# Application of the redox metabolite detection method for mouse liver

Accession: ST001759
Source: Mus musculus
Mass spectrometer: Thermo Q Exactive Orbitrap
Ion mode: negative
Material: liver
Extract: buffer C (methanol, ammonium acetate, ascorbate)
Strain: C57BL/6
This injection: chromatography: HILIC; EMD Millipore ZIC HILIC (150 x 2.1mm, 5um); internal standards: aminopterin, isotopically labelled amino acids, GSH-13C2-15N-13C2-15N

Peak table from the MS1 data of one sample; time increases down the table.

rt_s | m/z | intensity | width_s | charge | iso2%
639 | 275.022 | 8.4e4 | 11 | - | -
639 | 434.865 | 8.4e4 | 13 | - | -
639 | 309.047 | 7.9e4 | 12 | - | -
639 | 427.054 | 7.5e4 | 4 | - | -
639 | 453.066 | 7.2e4 | 11 | 1 | -
639 | 381.049 | 6.7e4 | 3 | - | -
639 | 98.974 | 5.2e4 | 18 | - | -
639 | 288.997 | 4.7e4 | 8 | - | -
639 | 408.047 | 4.5e4 | 11 | - | -
639 | 519.053 | 4.2e4 | 10 | - | -
639 | 158.925 | 4.2e4 | 11 | - | -
639 | 96.973 | 3.9e4 | 11 | - | -
639 | 96.966 | 3.8e4 | 9 | - | -
639 | 316.036 | 3.8e4 | 4 | - | -
639 | 395.065 | 3.7e4 | 7 | - | -
639 | 330.871 | 3.5e4 | 13 | - | -
639 | 574.937 | 3.4e4 | 13 | - | -
639 | 268.983 | 3.4e4 | 9 | - | -
639 | 601.140 | 3.3e4 | 18 | - | -
639 | 105.056 | 3.1e4 | 92 | - | -
639 | 451.050 | 3.0e4 | 8 | - | -
639 | 96.960 | 2.9e4 | 11 | - | -
639 | 412.870 | 2.9e4 | 11 | - | -
639 | 332.031 | 2.5e4 | 11 | - | -
639 | 139.077 | 2.4e4 | 28 | - | -
639 | 273.002 | 2.1e4 | 7 | - | -
639 | 416.967 | 2.0e4 | 15 | - | -
639 | 397.080 | 2.0e4 | 4 | - | -
640 | 476.959 | 7.5e4 | 15 | - | -
640 | 334.880 | 6.6e4 | 11 | - | -
640 | 532.842 | 4.1e4 | 13 | - | -
640 | 428.848 | 2.3e4 | 11 | - | -
640 | 534.804 | 2.0e4 | 10 | - | -
641 | 412.883 | 1.0e5 | 12 | - | -
641 | 261.038 | 9.8e4 | 12 | - | -
641 | 168.991 | 6.7e4 | 13 | - | -
641 | 238.911 | 4.7e4 | 12 | - | -
641 | 232.894 | 4.4e4 | 12 | - | -
641 | 221.182 | 3.5e4 | 14 | - | -
641 | 280.013 | 3.1e4 | 19 | - | -
641 | 226.039 | 3.1e4 | 20 | - | -
641 | 214.883 | 2.9e4 | 15 | - | -
641 | 254.875 | 2.6e4 | 18 | - | -
641 | 414.847 | 2.5e4 | 11 | - | -
641 | 554.825 | 2.5e4 | 12 | - | -
641 | 163.113 | 2.5e4 | 24 | - | -
641 | 223.134 | 2.5e4 | 33 | - | -
641 | 436.828 | 2.4e4 | 7 | - | -
641 | 454.839 | 2.2e4 | 13 | - | -
641 | 475.047 | 2.2e4 | 13 | - | -
643 | 425.039 | 1.5e5 | 12 | - | -
643 | 348.026 | 7.5e4 | 10 | - | -
643 | 220.900 | 4.3e4 | 15 | - | -
643 | 475.030 | 2.8e4 | 9 | - | -
643 | 498.940 | 2.5e4 | 7 | - | -
643 | 252.924 | 2.1e4 | 5 | - | -
645 | 467.045 | 1.3e5 | 14 | - | -
645 | 221.060 | 5.9e4 | 14 | - | -
645 | 284.268 | 4.2e4 | 33 | - | -
645 | 154.087 | 3.3e4 | 107 | - | -
645 | 223.077 | 2.6e4 | 32 | - | -
645 | 165.997 | 2.5e4 | 20 | - | -
645 | 96.985 | 2.3e4 | 28 | - | -
645 | 221.118 | 2.2e4 | 12 | - | -
647 | 288.120 | 3.1e4 | 10 | - | -
647 | 424.042 | 3.1e4 | 13 | - | -
648 | 387.010 | 9.8e4 | 14 | - | -
648 | 346.948 | 4.8e4 | 12 | - | -
648 | 393.012 | 4.7e4 | 18 | - | -
648 | 503.162 | 4.0e4 | 24 | - | -
648 | 506.969 | 3.6e4 | 9 | - | -
648 | 473.170 | 3.0e4 | 30 | - | -
648 | 342.939 | 2.8e4 | 18 | - | -
648 | 440.916 | 2.5e4 | 15 | - | -
648 | 157.051 | 2.4e4 | 81 | - | -
648 | 74.025 | 2.4e4 | 22 | - | -
648 | 424.951 | 2.3e4 | 12 | - | -
648 | 133.066 | 2.2e4 | 35 | - | -
648 | 544.910 | 2.2e4 | 9 | - | -
649 | 326.974 | 1.5e5 | 19 | 1 | -
649 | 348.956 | 7.9e4 | 25 | - | -
649 | 489.027 | 3.9e4 | 10 | - | -
650 | 152.986 | 1.2e5 | 20 | - | -
650 | 328.938 | 1.0e5 | 16 | - | -
650 | 408.992 | 6.0e4 | 12 | - | -
650 | 549.063 | 4.0e4 | 11 | - | -
650 | 119.035 | 2.2e4 | 13 | - | -
650 | 265.164 | 2.0e4 | 8 | - | -
651 | 286.060 | 1.0e5 | 5 | - | -
651 | 390.037 | 9.3e4 | 7 | - | -
651 | 411.059 | 8.4e4 | 12 | - | -
651 | 519.037 | 5.7e4 | 11 | - | -
651 | 381.049 | 4.7e4 | 18 | - | -
651 | 375.038 | 4.5e4 | 4 | - | -
651 | 406.032 | 4.5e4 | 22 | - | -
651 | 340.125 | 4.1e4 | 4 | - | -
651 | 332.062 | 3.8e4 | 4 | - | -
651 | 606.075 | 2.8e4 | 4 | - | -
651 | 341.109 | 2.7e4 | 19 | - | -
651 | 611.147 | 2.4e4 | 6 | - | -
652 | 497.055 | 1.7e5 | 13 | 1 | -
652 | 80.965 | 1.2e5 | 242 | - | -
652 | 212.033 | 1.1e5 | 13 | - | -
652 | 96.977 | 9.4e4 | 35 | - | -
652 | 199.001 | 7.4e4 | 15 | - | -
652 | 379.033 | 5.1e4 | 19 | 1 | -
652 | 446.933 | 4.1e4 | 20 | - | -
652 | 160.962 | 3.7e4 | 13 | - | -
652 | 146.046 | 3.4e4 | 13 | - | -
652 | 541.019 | 2.8e4 | 11 | - | -
652 | 249.171 | 2.5e4 | 9 | - | -
652 | 579.075 | 2.4e4 | 9 | - | -
652 | 364.921 | 2.1e4 | 20 | - | -
652 | 307.048 | 2.1e4 | 15 | - | -
652 | 505.041 | 2.0e4 | 11 | - | -
653 | 437.019 | 1.3e5 | 12 | 1 | -
654 | 263.475 | 1.6e5 | 15 | 2 | -
654 | 157.012 | 1.4e5 | 22 | - | -
654 | 415.037 | 8.1e4 | 17 | 1 | -
654 | 387.118 | 8.0e4 | 14 | - | -
654 | 535.037 | 7.5e4 | 14 | 1 | -
654 | 456.993 | 6.2e4 | 14 | 1 | -
654 | 459.001 | 6.0e4 | 16 | - | -
654 | 72.993 | 3.5e4 | 42 | - | -
654 | 151.077 | 3.2e4 | 74 | - | -
654 | 258.038 | 3.1e4 | 6 | - | -
654 | 533.206 | 2.6e4 | 28 | - | -
654 | 125.097 | 2.3e4 | 20 | - | -
654 | 179.989 | 2.2e4 | 15 | - | -
654 | 410.063 | 2.2e4 | 24 | - | -
656 | 262.972 | 2.8e4 | 12 | - | -
656 | 75.045 | 2.1e4 | 28 | - | -
658 | 522.042 | 2.9e4 | 13 | - | -
659 | 527.957 | 1.4e5 | 13 | 1 | -
659 | 685.011 | 9.5e4 | 14 | 1 | -
659 | 319.044 | 9.4e4 | 13 | - | -
659 | 392.036 | 8.1e4 | 7 | 1 | -
659 | 351.038 | 7.8e4 | 21 | - | -
659 | 395.064 | 5.2e4 | 20 | - | -
659 | 135.037 | 4.3e4 | 15 | - | -
659 | 795.056 | 4.2e4 | 11 | - | -
659 | 253.086 | 3.7e4 | 8 | - | -
659 | 206.989 | 3.3e4 | 26 | - | -
659 | 93.019 | 2.9e4 | 18 | - | -
659 | 225.186 | 2.7e4 | 14 | - | -
659 | 264.474 | 2.6e4 | 15 | - | -
659 | 244.961 | 2.4e4 | 14 | - | -
659 | 817.038 | 2.4e4 | 9 | - | -
659 | 201.113 | 2.3e4 | 26 | - | -
659 | 254.989 | 2.2e4 | 36 | - | -
659 | 284.954 | 2.0e4 | 9 | - | -
661 | 652.049 | 1.6e5 | 14 | 1 | -
661 | 282.522 | 1.0e5 | 17 | 2 | -
661 | 706.992 | 3.9e4 | 11 | - | -
661 | 453.021 | 3.9e4 | 13 | - | -
661 | 221.118 | 2.2e4 | 21 | - | -
661 | 241.012 | 2.2e4 | 11 | - | -
662 | 310.988 | 5.7e4 | 24 | - | -
662 | 609.012 | 3.5e4 | 10 | - | -
663 | 111.020 | 5.2e4 | 28 | - | -
663 | 189.052 | 4.0e4 | 15 | - | -
663 | 125.061 | 2.4e4 | 35 | - | -
663 | 141.056 | 2.2e4 | 48 | - | -
664 | 246.992 | 2.3e4 | 13 | - | -
665 | 375.038 | 1.8e5 | 4 | - | -
665 | 351.057 | 1.6e5 | 5 | - | -
665 | 347.039 | 1.5e5 | 4 | - | -
665 | 323.029 | 1.4e5 | 4 | - | -
665 | 340.125 | 1.2e5 | 4 | - | -
665 | 371.084 | 1.1e5 | 5 | - | -
665 | 359.043 | 1.1e5 | 5 | - | -
665 | 379.069 | 6.4e4 | 5 | - | -
665 | 317.032 | 5.8e4 | 8 | - | -
665 | 606.075 | 4.8e4 | 5 | - | -
665 | 305.045 | 4.5e4 | 5 | - | -
665 | 368.056 | 4.4e4 | 5 | - | -
665 | 278.998 | 4.1e4 | 7 | - | -
665 | 130.023 | 3.9e4 | 28 | - | -
665 | 611.148 | 3.6e4 | 4 | - | -
665 | 374.042 | 3.6e4 | 5 | - | -
665 | 339.076 | 3.5e4 | 8 | - | -
665 | 309.047 | 3.2e4 | 10 | - | -
665 | 239.004 | 3.2e4 | 36 | - | -
665 | 536.069 | 3.1e4 | 12 | - | -
665 | 282.028 | 3.0e4 | 4 | - | -
665 | 153.092 | 2.8e4 | 94 | - | -
665 | 308.099 | 2.8e4 | 8 | - | -
665 | 234.062 | 2.7e4 | 6 | - | -
665 | 230.997 | 2.6e4 | 13 | - | -
665 | 199.134 | 2.5e4 | 57 | - | -
665 | 211.134 | 2.4e4 | 35 | - | -
665 | 307.115 | 2.4e4 | 7 | - | -
665 | 262.153 | 2.3e4 | 20 | - | -
665 | 339.057 | 2.2e4 | 9 | - | -
665 | 140.035 | 2.1e4 | 13 | - | -
665 | 94.030 | 2.1e4 | 15 | - | -
666 | 385.063 | 2.7e4 | 22 | - | -
667 | 394.966 | 7.1e4 | 5 | - | -
667 | 482.010 | 6.0e4 | 12 | - | -
667 | 570.074 | 4.5e4 | 13 | - | -
667 | 592.055 | 3.8e4 | 10 | - | -
667 | 503.992 | 2.3e4 | 11 | - | -
667 | 385.037 | 2.2e4 | 13 | - | -
667 | 440.028 | 2.1e4 | 15 | - | -
667 | 197.155 | 2.1e4 | 9 | - | -
670 | 282.084 | 8.7e4 | 13 | - | -
670 | 460.028 | 4.1e4 | 11 | - | -
670 | 725.112 | 3.6e4 | 11 | - | -
671 | 384.033 | 1.6e5 | 14 | - | -
672 | 375.038 | 1.2e5 | 5 | 1 | -
672 | 371.084 | 8.7e4 | 5 | - | -
672 | 622.083 | 7.6e4 | 8 | - | -
672 | 347.039 | 7.5e4 | 7 | - | -
672 | 145.062 | 6.0e4 | 15 | - | -
672 | 341.073 | 5.4e4 | 7 | - | -
672 | 310.008 | 5.3e4 | 12 | - | -
672 | 406.015 | 5.1e4 | 11 | - | -
672 | 606.075 | 4.4e4 | 4 | - | -
672 | 116.983 | 4.0e4 | 50 | - | -
672 | 764.055 | 3.7e4 | 18 | - | -
672 | 173.082 | 3.7e4 | 33 | - | -
672 | 112.040 | 3.3e4 | 28 | - | -
672 | 312.172 | 3.2e4 | 7 | - | -
672 | 107.036 | 3.1e4 | 7 | - | -
672 | 358.047 | 2.8e4 | 11 | - | -
672 | 289.115 | 2.4e4 | 14 | - | -
672 | 213.143 | 2.3e4 | 31 | - | -
672 | 132.030 | 2.3e4 | 26 | - | -
672 | 242.221 | 2.2e4 | 17 | - | -
672 | 142.051 | 2.2e4 | 13 | - | -
672 | 163.040 | 2.2e4 | 28 | - | -
672 | 150.042 | 2.1e4 | 9 | - | -
673 | 620.023 | 5.8e4 | 14 | - | -
674 | 644.065 | 2.6e4 | 11 | - | -
674 | 103.999 | 2.6e4 | 18 | - | -
674 | 74.025 | 2.4e4 | 72 | - | -
674 | 114.020 | 2.1e4 | 18 | - | -
676 | 184.986 | 1.9e5 | 24 | - | -
676 | 558.066 | 1.8e5 | 31 | - | -
676 | 349.054 | 1.2e5 | 19 | 1 | -
676 | 199.001 | 1.1e5 | 15 | - | -
676 | 467.045 | 7.4e4 | 12 | 1 | -
676 | 160.962 | 6.6e4 | 15 | - | -
676 | 337.044 | 2.6e4 | 12 | - | -
676 | 564.065 | 2.2e4 | 12 | - | -
677 | 519.052 | 9.1e4 | 10 | 1 | -
677 | 541.034 | 4.2e4 | 9 | - | -
677 | 435.055 | 3.2e4 | 9 | - | -
678 | 357.000 | 9.5e4 | 13 | - | -
678 | 378.982 | 9.1e4 | 14 | - | -
678 | 118.999 | 8.1e4 | 18 | - | -
678 | 359.043 | 8.0e4 | 9 | 1 | -
678 | 489.026 | 3.5e4 | 14 | - | -
678 | 311.044 | 3.2e4 | 12 | - | -
678 | 355.088 | 2.8e4 | 5 | - | -
678 | 481.001 | 2.7e4 | 14 | - | -
678 | 139.077 | 2.5e4 | 44 | - | -
678 | 319.047 | 2.1e4 | 5 | - | -
679 | 429.088 | 2.3e4 | 12 | - | -
680 | 289.068 | 8.5e4 | 10 | - | -
680 | 220.147 | 4.0e4 | 9 | - | -
680 | 559.069 | 3.8e4 | 24 | - | -
680 | 337.000 | 2.9e4 | 15 | - | -
680 | 407.125 | 2.4e4 | 12 | - | -
680 | 196.055 | 2.3e4 | 18 | - | -
680 | 140.012 | 2.1e4 | 22 | - | -
683 | 101.061 | 1.8e5 | 226 | - | -
683 | 326.074 | 1.2e5 | 10 | 2 | -
683 | 654.161 | 5.0e4 | 11 | 1 | -
683 | 271.057 | 3.7e4 | 10 | - | -
683 | 168.981 | 3.6e4 | 15 | - | -
683 | 149.009 | 3.1e4 | 28 | - | -
683 | 356.722 | 2.9e4 | 18 | - | -
683 | 278.529 | 2.6e4 | 13 | - | -
683 | 447.063 | 2.5e4 | 13 | - | -
683 | 254.698 | 2.4e4 | 12 | - | -
683 | 149.061 | 2.3e4 | 59 | - | -
683 | 167.108 | 2.1e4 | 15 | - | -
685 | 146.046 | 1.1e5 | 9 | - | -
685 | 268.050 | 7.3e4 | 13 | 1 | -
685 | 371.539 | 6.6e4 | 11 | - | -
685 | 201.077 | 2.1e4 | 28 | - | -
685 | 166.041 | 2.1e4 | 28 | - | -
685 | 225.150 | 2.1e4 | 18 | - | -
685 | 554.060 | 2.0e4 | 7 | - | -
686 | 653.158 | 1.5e5 | 12 | - | -
687 | 156.943 | 9.8e4 | 24 | - | -
687 | 546.075 | 5.8e4 | 9 | - | -
687 | 267.039 | 5.6e4 | 8 | 2 | -
687 | 224.916 | 5.4e4 | 23 | - | -
687 | 241.060 | 3.3e4 | 15 | - | -
687 | 267.289 | 3.0e4 | 8 | - | -
687 | 154.062 | 2.3e4 | 26 | - | -
687 | 357.054 | 2.1e4 | 11 | - | -
687 | 204.913 | 2.1e4 | 13 | - | -
688 | 332.031 | 3.8e4 | 18 | - | -
689 | 356.387 | 9.2e4 | 19 | - | -
689 | 665.217 | 9.0e4 | 19 | - | -
689 | 309.088 | 6.1e4 | 14 | - | -
689 | 131.071 | 2.6e4 | 35 | - | -
689 | 184.968 | 2.5e4 | 15 | - | -
690 | 665.070 | 3.7e4 | 18 | 1 | -
691 | 190.036 | 7.2e4 | 15 | - | -
691 | 140.978 | 5.8e4 | 28 | - | -
691 | 188.940 | 5.6e4 | 24 | - | -
691 | 162.961 | 4.8e4 | 20 | - | -
691 | 123.056 | 3.0e4 | 37 | - | -
691 | 75.045 | 2.6e4 | 48 | - | -
694 | 359.043 | 1.2e5 | 4 | 1 | -
694 | 222.915 | 9.4e4 | 18 | - | -
694 | 175.017 | 7.5e4 | 24 | - | -
694 | 375.038 | 6.9e4 | 5 | - | -
694 | 341.073 | 4.6e4 | 4 | - | -
694 | 379.070 | 3.1e4 | 7 | - | -
694 | 287.064 | 3.0e4 | 5 | - | -
694 | 333.067 | 2.9e4 | 7 | - | -
694 | 262.907 | 2.6e4 | 16 | - | -
694 | 254.015 | 2.6e4 | 18 | - | -
694 | 264.908 | 2.5e4 | 15 | - | -
694 | 309.047 | 2.4e4 | 7 | - | -
694 | 179.989 | 2.4e4 | 20 | - | -
694 | 328.879 | 2.2e4 | 10 | - | -
696 | 122.968 | 6.1e4 | 31 | - | -
696 | 158.944 | 5.7e4 | 44 | - | -
696 | 192.920 | 5.2e4 | 28 | - | -
696 | 206.950 | 3.4e4 | 22 | - | -
696 | 260.892 | 2.2e4 | 12 | - | -
696 | 295.885 | 2.1e4 | 32 | - | -
698 | 96.960 | 9.4e4 | 13 | - | -
698 | 228.932 | 5.2e4 | 18 | - | -
698 | 287.953 | 4.5e4 | 10 | - | -
698 | 216.934 | 3.1e4 | 11 | - | -
698 | 366.928 | 2.8e4 | 12 | - | -
698 | 173.958 | 2.7e4 | 18 | - | -
698 | 180.958 | 2.6e4 | 18 | - | -
698 | 150.963 | 2.6e4 | 11 | - | -
698 | 289.949 | 2.3e4 | 9 | - | -
699 | 270.939 | 4.5e4 | 10 | - | -
700 | 117.019 | 1.9e5 | 107 | - | -
700 | 288.950 | 1.8e5 | 12 | - | -
700 | 265.020 | 1.4e5 | 4 | - | -
700 | 78.959 | 1.4e5 | 37 | - | -
700 | 375.038 | 1.2e5 | 4 | - | -
700 | 210.972 | 1.1e5 | 15 | - | -
700 | 340.125 | 1.0e5 | 4 | - | -
700 | 371.084 | 9.0e4 | 4 | - | -
700 | 394.966 | 8.8e4 | 5 | - | -
700 | 347.039 | 7.2e4 | 4 | - | -
700 | 166.975 | 6.2e4 | 11 | - | -
700 | 188.057 | 4.4e4 | 24 | - | -
700 | 379.070 | 4.3e4 | 5 | - | -
700 | 127.004 | 4.3e4 | 37 | - | -
700 | 606.075 | 4.1e4 | 5 | - | -
700 | 358.047 | 4.1e4 | 4 | - | -
700 | 349.058 | 4.0e4 | 9 | - | -
700 | 302.052 | 3.9e4 | 5 | - | -
700 | 319.048 | 3.9e4 | 10 | - | -
700 | 110.970 | 3.5e4 | 13 | - | -
700 | 373.040 | 3.4e4 | 8 | - | -
700 | 317.032 | 3.3e4 | 4 | - | -
700 | 308.099 | 3.2e4 | 6 | - | -
700 | 374.042 | 3.2e4 | 4 | - | -
700 | 273.007 | 3.1e4 | 7 | - | -
700 | 200.986 | 2.7e4 | 50 | - | -
700 | 347.060 | 2.7e4 | 12 | - | -
700 | 209.976 | 2.7e4 | 15 | - | -
700 | 159.030 | 2.5e4 | 33 | - | -
700 | 307.115 | 2.4e4 | 6 | - | -
700 | 339.057 | 2.2e4 | 5 | - | -
700 | 165.997 | 2.2e4 | 46 | - | -
702 | 677.095 | 5.2e4 | 27 | 1 | -
702 | 159.066 | 3.1e4 | 205 | - | -
702 | 775.068 | 3.0e4 | 13 | - | -
702 | 125.097 | 2.4e4 | 26 | - | -
702 | 233.191 | 2.3e4 | 38 | - | -
702 | 312.008 | 2.1e4 | 18 | - | -
702 | 693.062 | 2.1e4 | 26 | - | -
705 | 588.076 | 5.3e4 | 13 | 1 | -
705 | 671.079 | 4.4e4 | 22 | - | -
705 | 126.020 | 2.6e4 | 35 | - | -
705 | 114.020 | 2.4e4 | 83 | - | -
705 | 169.098 | 2.3e4 | 11 | - | -
705 | 163.040 | 2.2e4 | 9 | - | -
706 | 655.111 | 1.7e5 | 20 | - | -
707 | 313.004 | 7.8e4 | 24 | - | -
707 | 641.111 | 5.7e4 | 11 | 2 | -
707 | 611.095 | 5.6e4 | 15 | - | -
707 | 216.981 | 3.3e4 | 15 | - | -
707 | 460.077 | 2.9e4 | 12 | - | -
707 | 690.097 | 2.8e4 | 12 | - | -
707 | 221.182 | 2.7e4 | 14 | - | -
707 | 119.035 | 2.4e4 | 64 | - | -
707 | 255.985 | 2.2e4 | 16 | - | -
707 | 657.108 | 2.1e4 | 20 | - | -
708 | 649.094 | 1.2e5 | 15 | 1 | 27
708 | 278.034 | 6.3e4 | 9 | - | -
708 | 261.073 | 4.9e4 | 15 | - | -
708 | 670.065 | 4.5e4 | 14 | - | -
708 | 247.057 | 4.0e4 | 12 | - | -
708 | 630.120 | 3.2e4 | 11 | 2 | -
